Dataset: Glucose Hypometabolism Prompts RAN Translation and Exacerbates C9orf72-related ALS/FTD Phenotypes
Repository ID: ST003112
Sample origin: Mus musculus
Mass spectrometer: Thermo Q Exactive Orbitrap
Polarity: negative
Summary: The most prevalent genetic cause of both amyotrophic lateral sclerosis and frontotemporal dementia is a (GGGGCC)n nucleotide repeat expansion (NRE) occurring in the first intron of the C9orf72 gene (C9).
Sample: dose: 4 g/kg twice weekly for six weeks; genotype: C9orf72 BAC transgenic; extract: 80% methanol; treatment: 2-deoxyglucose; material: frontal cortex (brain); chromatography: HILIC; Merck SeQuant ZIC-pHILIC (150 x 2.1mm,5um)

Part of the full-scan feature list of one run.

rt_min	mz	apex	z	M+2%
7.13	115.051	2.4e4	-	-
7.13	140.072	2.4e4	-	-
7.16	244.965	2.1e4	-	-
7.18	131.057	3.1e5	-	-
7.18	399.138	2.3e5	1	-
7.18	71.025	6.6e4	-	-
7.18	441.090	5.7e4	-	-
7.18	130.082	3.8e4	-	-
7.18	221.030	3.6e4	-	-
7.18	139.007	3.2e4	-	-
7.18	507.065	3.0e4	-	-
7.18	130.083	3.0e4	-	-
7.18	412.135	2.6e4	-	-
7.18	192.075	2.5e4	-	-
7.20	189.004	1.9e5	-	-
7.20	167.034	5.4e4	-	-
7.20	125.900	5.0e4	-	-
7.20	513.083	2.5e4	-	-
7.20	192.911	2.0e4	-	-
7.22	144.030	7.0e4	-	-
7.22	161.009	5.7e4	-	-
7.22	188.056	4.9e4	-	-
7.22	413.057	2.7e4	-	-
7.22	203.104	2.2e4	-	-
7.22	130.126	2.0e4	-	-
7.24	226.012	2.9e5	-	-
7.24	122.025	1.7e5	-	-
7.24	130.022	9.7e4	1	-
7.24	124.004	6.9e4	-	-
7.24	321.046	3.8e4	-	-
7.24	141.011	3.1e4	-	-
7.24	220.996	3.1e4	-	-
7.24	426.161	2.7e4	-	-
7.24	212.090	2.6e4	-	-
7.24	110.958	2.5e4	-	-
7.24	336.057	2.3e4	-	-
7.26	381.031	4.9e4	-	-
7.26	201.088	4.4e4	-	-
7.26	120.996	2.9e4	-	-
7.26	121.041	2.0e4	-	-
7.28	160.061	3.0e5	1	-
7.28	149.045	2.1e5	-	-
7.28	253.031	1.3e5	-	-
7.28	209.066	1.1e5	-	-
7.28	352.088	7.9e4	-	-
7.28	334.078	4.8e4	-	-
7.28	191.039	3.8e4	-	-
7.28	292.126	3.7e4	-	-
7.28	181.009	3.6e4	-	-
7.30	228.009	8.6e4	-	-
7.30	728.152	6.2e4	1	-
7.30	251.041	3.6e4	-	-
7.30	119.030	3.4e4	-	-
7.30	196.061	3.1e4	-	-
7.30	100.012	2.6e4	-	-
7.30	128.030	2.4e4	-	-
7.30	197.045	2.4e4	-	-
7.30	292.031	2.1e4	-	-
7.32	85.029	2.3e5	1	-
7.32	304.067	4.0e4	-	-
7.32	175.025	3.4e4	-	-
7.32	242.064	3.4e4	-	-
7.32	128.040	3.0e4	-	-
7.32	290.945	2.4e4	-	-
7.32	214.984	2.0e4	-	-
7.34	347.025	2.4e5	1	-
7.34	221.089	1.0e5	-	-
7.34	364.052	9.8e4	-	-
7.34	181.072	8.4e4	-	-
7.34	121.050	4.5e4	-	-
7.34	246.981	3.1e4	-	-
7.34	128.040	2.4e4	-	-
7.34	227.015	2.2e4	-	-
7.37	365.036	1.6e5	1	-
7.37	83.014	5.0e4	-	-
7.37	119.039	3.8e4	-	-
7.37	113.991	2.3e4	-	-
7.39	383.046	1.2e5	-	-
7.39	148.007	8.4e4	-	-
7.39	382.062	3.4e4	-	-
7.39	92.975	2.7e4	-	-
7.39	172.830	2.4e4	-	-
7.41	169.062	6.4e4	-	-
7.43	223.020	1.1e5	-	-
7.43	381.009	5.4e4	-	-
7.43	250.057	4.9e4	-	-
7.43	144.002	3.7e4	-	-
7.43	255.012	2.5e4	-	-
7.43	134.025	2.3e4	-	-
7.43	175.013	2.1e4	-	-
7.43	340.924	2.0e4	-	-
7.45	145.014	1.4e5	-	-
7.45	335.143	7.9e4	-	-
7.45	190.072	5.4e4	-	-
7.45	119.069	2.4e4	-	-
7.45	172.025	2.3e4	-	-
7.45	256.996	2.2e4	-	-
7.45	167.017	2.2e4	-	-
7.47	358.045	3.4e5	1	4
7.47	340.034	1.0e5	-	-
7.47	256.970	9.6e4	-	-
7.47	339.983	6.2e4	-	-
7.47	258.967	3.5e4	-	-
7.47	382.045	3.4e4	-	-
7.47	221.025	3.1e4	-	-
7.47	141.011	3.0e4	-	-
7.47	263.012	2.8e4	-	-
7.47	463.012	2.3e4	-	-
7.47	118.014	2.3e4	-	-
7.47	273.997	2.3e4	-	-
7.50	82.954	3.4e5	-	-
7.50	387.108	4.2e4	-	-
7.50	304.044	4.2e4	-	-
7.50	216.087	2.4e4	-	-
7.50	125.044	2.4e4	-	-
7.52	84.951	1.2e5	-	-
7.52	280.103	6.6e4	-	-
7.52	256.919	4.9e4	-	-
7.52	190.018	4.7e4	-	-
7.54	302.099	1.8e5	1	-
7.54	174.992	1.7e5	-	-
7.54	136.991	1.0e5	-	-
7.54	220.082	1.0e5	-	-
7.54	305.023	4.2e4	-	-
7.54	163.040	3.8e4	-	-
7.54	119.030	3.0e4	-	-
7.54	110.036	2.9e4	-	-
7.54	367.088	2.0e4	-	-
7.56	225.098	1.9e5	1	-
7.56	256.059	9.0e4	-	-
7.56	135.045	6.4e4	-	-
7.56	285.085	6.2e4	-	-
7.56	258.056	3.4e4	-	-
7.56	141.023	3.2e4	-	-
7.56	391.129	2.6e4	-	-
7.56	235.034	2.2e4	-	-
7.56	316.067	2.0e4	-	-
7.58	223.082	3.4e5	1	-
7.58	142.051	2.6e5	1	-
7.58	373.077	2.5e5	1	-
7.58	222.098	1.4e5	-	-
7.58	201.053	1.3e5	-	-
7.58	322.060	1.2e5	1	-
7.58	355.067	1.2e5	-	-
7.58	365.089	6.8e4	-	-
7.58	163.061	5.9e4	-	-
7.58	147.066	5.5e4	-	-
7.58	137.986	5.4e4	-	-
7.58	269.050	4.7e4	-	-
7.58	202.026	4.4e4	-	-
7.58	229.000	4.2e4	-	-
7.58	319.076	3.7e4	-	-
7.58	100.040	3.7e4	-	-
7.58	339.146	3.5e4	-	-
7.58	352.104	2.6e4	-	-
7.58	242.966	2.4e4	-	-
7.58	355.016	2.4e4	-	-
7.58	111.045	2.4e4	-	-
7.58	388.036	2.3e4	-	-
7.58	282.119	2.2e4	-	-
7.58	372.093	2.0e4	-	-
7.58	278.055	2.0e4	-	-
7.60	340.070	2.4e5	1	-
7.60	230.046	2.0e5	-	-
7.60	314.128	8.9e4	-	-
7.60	369.133	5.1e4	-	-
7.60	339.085	3.6e4	-	-
7.60	258.075	3.5e4	-	-
7.60	149.944	3.5e4	-	-
7.60	188.036	2.4e4	-	-
7.60	228.072	2.3e4	-	-
7.60	312.050	2.3e4	-	-
7.60	236.023	2.2e4	-	-
7.60	244.031	2.0e4	-	-
7.62	127.004	6.4e4	-	-
7.62	125.900	5.1e4	-	-
7.62	119.039	3.9e4	-	-
7.62	141.011	3.3e4	-	-
7.62	193.071	3.2e4	-	-
7.62	285.093	2.5e4	-	-
7.62	133.051	2.2e4	-	-
7.62	306.033	2.1e4	-	-
7.64	196.028	1.4e5	-	-
7.64	322.009	9.0e4	-	-
7.64	173.957	5.9e4	-	-
7.64	237.008	3.8e4	-	-
7.64	124.007	2.9e4	-	-
7.67	170.997	1.3e5	-	-
7.67	124.004	7.7e4	-	-
7.67	157.006	3.3e4	-	-
7.69	352.141	1.8e5	1	-
7.69	147.946	6.5e4	-	-
7.69	210.931	5.0e4	-	-
7.69	283.028	4.2e4	-	-
7.69	232.924	3.7e4	-	-
7.69	344.111	2.8e4	-	-
7.69	390.981	2.2e4	-	-
7.71	125.900	6.8e4	-	-
7.71	148.033	3.3e4	-	-
7.71	328.963	2.4e4	-	-
7.73	122.025	1.6e5	-	-
7.73	132.868	3.9e4	-	-
7.73	350.109	3.4e4	-	-
7.73	141.012	2.6e4	-	-
7.73	199.072	2.3e4	-	-
7.73	138.031	2.2e4	-	-
7.75	174.954	4.1e4	-	-
7.75	119.039	3.5e4	-	-
7.75	385.147	2.3e4	-	-
7.75	165.040	2.2e4	-	-
7.77	352.088	1.9e5	1	-
7.77	235.953	1.1e5	-	-
7.77	209.030	6.2e4	-	-
7.77	334.078	5.3e4	-	-
7.77	447.159	5.0e4	-	-
7.77	372.970	3.7e4	-	-
7.77	127.897	3.0e4	-	-
7.77	334.026	2.6e4	-	-
7.77	163.025	2.5e4	-	-
7.77	382.115	2.3e4	-	-
7.79	283.078	1.2e5	-	-
7.79	427.117	7.5e4	-	-
7.79	377.106	6.4e4	-	-
7.79	364.158	6.3e4	-	-
7.79	393.101	6.2e4	-	-
7.79	125.900	6.0e4	-	-
7.79	179.035	4.0e4	-	-
7.79	503.102	2.0e4	-	-
7.81	345.114	2.0e5	1	-
7.81	467.207	1.6e5	1	-
7.81	225.060	7.7e4	-	-
7.81	395.116	6.4e4	-	-
7.81	549.211	5.3e4	-	-
7.81	489.190	5.0e4	-	-
7.81	154.947	4.9e4	-	-
7.81	347.154	4.0e4	-	-
7.81	283.068	3.9e4	-	-
7.81	443.163	3.6e4	-	-
7.81	141.030	3.5e4	-	-
7.81	249.095	2.1e4	-	-
7.83	407.187	1.2e5	-	-
7.83	385.025	5.1e4	-	-
7.83	421.100	3.7e4	-	-
7.83	350.179	3.1e4	-	-
7.83	139.040	2.5e4	-	-
7.85	264.108	1.2e5	-	-
7.85	233.077	1.1e5	-	-
7.85	71.025	8.6e4	-	-
7.85	128.072	8.0e4	-	-
7.85	146.082	7.7e4	-	-
7.85	272.972	6.9e4	-	-
7.85	269.054	3.1e4	-	-
7.85	144.054	2.9e4	-	-
7.87	269.979	2.0e5	-	-
7.87	366.963	1.2e5	-	-
7.87	213.004	9.1e4	-	-
7.87	186.036	6.9e4	-	-
7.87	328.045	5.2e4	-	-
7.87	407.175	5.0e4	-	-
7.87	367.014	4.8e4	-	-
7.87	114.031	4.7e4	-	-
7.87	296.073	3.1e4	-	-
7.89	289.985	1.9e5	1	-
7.89	135.027	1.2e5	-	-
7.89	290.982	1.2e5	-	-
7.89	271.975	9.5e4	-	-
7.89	217.083	8.8e4	-	-
7.89	187.061	5.7e4	-	-
7.89	187.025	5.7e4	-	-
7.89	186.111	5.0e4	-	-
7.91	231.036	1.6e5	-	-
7.91	177.957	8.9e4	-	-
7.91	143.046	7.5e4	-	-
7.93	71.014	2.4e5	-	-
7.93	211.008	1.0e5	-	-
7.93	261.046	7.1e4	-	-
7.95	277.024	2.0e5	-	-
7.95	293.033	1.9e5	-	-
7.95	122.025	1.9e5	-	-
7.95	192.998	1.4e5	-	-
7.95	222.011	8.0e4	-	-
7.95	172.017	3.1e4	-	-
7.97	185.012	2.5e5	-	-
8.00	187.035	3.5e5	-	-
8.00	298.989	1.6e5	-	-
8.00	925.707	1.5e5	-	-
8.00	280.067	1.2e5	-	-
8.00	217.011	1.0e5	-	-
8.00	133.031	9.6e4	-	-
8.00	179.955	3.7e4	-	-
8.02	71.014	3.3e5	-	-
8.02	281.051	3.3e5	-	-
8.02	114.024	1.8e5	-	-
8.02	262.989	1.4e5	-	-
8.02	222.016	1.0e5	-	-
8.02	310.114	8.0e4	-	-
8.04	263.040	3.4e5	-	-
8.04	313.114	3.0e5	-	-
8.04	187.108	1.8e5	-	-
8.04	187.028	7.4e4	-	-
8.04	300.112	5.2e4	-	-
8.04	125.899	3.8e4	-	-
8.06	122.025	1.6e5	-	-
8.06	187.001	8.2e4	-	-
8.08	89.037	2.4e5	-	-
8.08	89.012	2.2e5	-	-
8.08	126.998	1.7e5	-	-
8.08	90.005	6.5e4	-	-
8.10	226.012	1.6e5	-	-
8.12	154.947	7.9e4	-	-
8.12	348.952	6.7e4	-	-
8.14	321.099	1.6e5	-	-
8.14	208.934	1.5e5	-	-
8.14	217.035	1.3e5	-	-
8.14	227.999	1.3e5	-	-
8.14	92.032	9.5e4	-	-
8.14	289.037	8.1e4	-	-
8.14	210.931	7.0e4	-	-
8.14	320.103	5.9e4	-	-
8.14	171.020	5.7e4	-	-
8.14	194.906	5.3e4	-	-
8.14	232.924	4.3e4	-	-
8.14	313.931	2.9e4	-	-
8.16	261.056	1.5e5	-	-
8.16	136.040	8.1e4	-	-
8.16	417.146	6.8e4	-	-
8.16	313.096	5.7e4	-	-
8.16	446.090	5.5e4	-	-
8.16	256.019	5.0e4	-	-
8.18	190.014	3.4e5	-	-
8.18	311.098	2.3e5	-	-
8.18	364.087	1.6e5	-	-
8.18	365.153	1.4e5	-	-
8.18	338.117	1.3e5	-	-
8.18	235.953	1.3e5	-	-
8.18	372.116	1.3e5	-	-
8.18	170.997	1.1e5	-	-
8.18	256.059	8.5e4	-	-
8.18	215.993	7.2e4	-	-
8.18	318.060	3.8e4	-	-
8.20	173.957	8.6e4	-	-
8.20	256.095	7.3e4	-	-
8.20	125.900	7.3e4	-	-
8.20	558.213	7.2e4	-	-
8.20	228.009	6.8e4	-	-
8.20	565.176	5.6e4	-	-
8.20	229.996	4.5e4	-	-
8.20	174.954	4.3e4	-	-
8.20	287.081	3.9e4	-	-
8.20	251.040	3.9e4	-	-
8.20	260.062	3.9e4	-	-
8.20	345.079	3.6e4	-	-
8.22	275.122	2.5e5	-	-
8.22	210.983	1.2e5	-	-
8.22	215.089	1.2e5	-	-
8.22	235.039	6.4e4	-	-
8.22	161.009	6.0e4	-	-
8.22	196.059	5.7e4	-	-
8.22	327.056	5.4e4	-	-
8.22	240.969	4.9e4	-	-
8.22	326.110	3.1e4	-	-
8.24	234.033	9.9e4	-	-
8.24	175.025	7.6e4	-	-
8.24	83.025	5.4e4	-	-
8.24	220.082	5.1e4	-	-
8.24	445.205	3.5e4	-	-
8.24	250.056	3.4e4	-	-
8.24	209.989	2.9e4	-	-
8.26	89.033	1.7e5	-	-
8.26	249.078	9.5e4	-	-
8.26	151.018	7.2e4	-	-
8.26	187.038	5.3e4	-	-
8.26	140.968	3.7e4	-	-
8.26	308.062	3.4e4	-	-
8.26	248.082	3.0e4	-	-
8.28	89.140	1.1e5	-	-
8.28	143.071	8.1e4	-	-
8.28	125.900	8.1e4	-	-
8.28	252.145	7.4e4	-	-
8.28	383.046	6.4e4	-	-
8.28	131.071	5.1e4	-	-
8.28	409.109	4.2e4	-	-
8.28	241.093	4.0e4	-	-
8.28	257.175	3.9e4	-	-
8.28	364.052	3.9e4	-	-
8.28	374.991	2.7e4	-	-
8.30	211.082	1.8e5	1	-
8.30	151.019	1.7e5	-	-
8.30	121.039	6.1e4	-	-
8.30	150.002	4.6e4	-	-
8.30	154.051	4.4e4	-	-
8.30	158.046	4.4e4	-	-
8.30	119.039	4.3e4	-	-
8.30	161.035	3.6e4	-	-
8.30	369.116	3.5e4	-	-
8.30	337.014	2.9e4	-	-
8.30	133.052	2.9e4	-	-
8.32	174.992	1.6e5	-	-
8.32	204.087	5.8e4	-	-
8.32	343.053	5.4e4	-	-
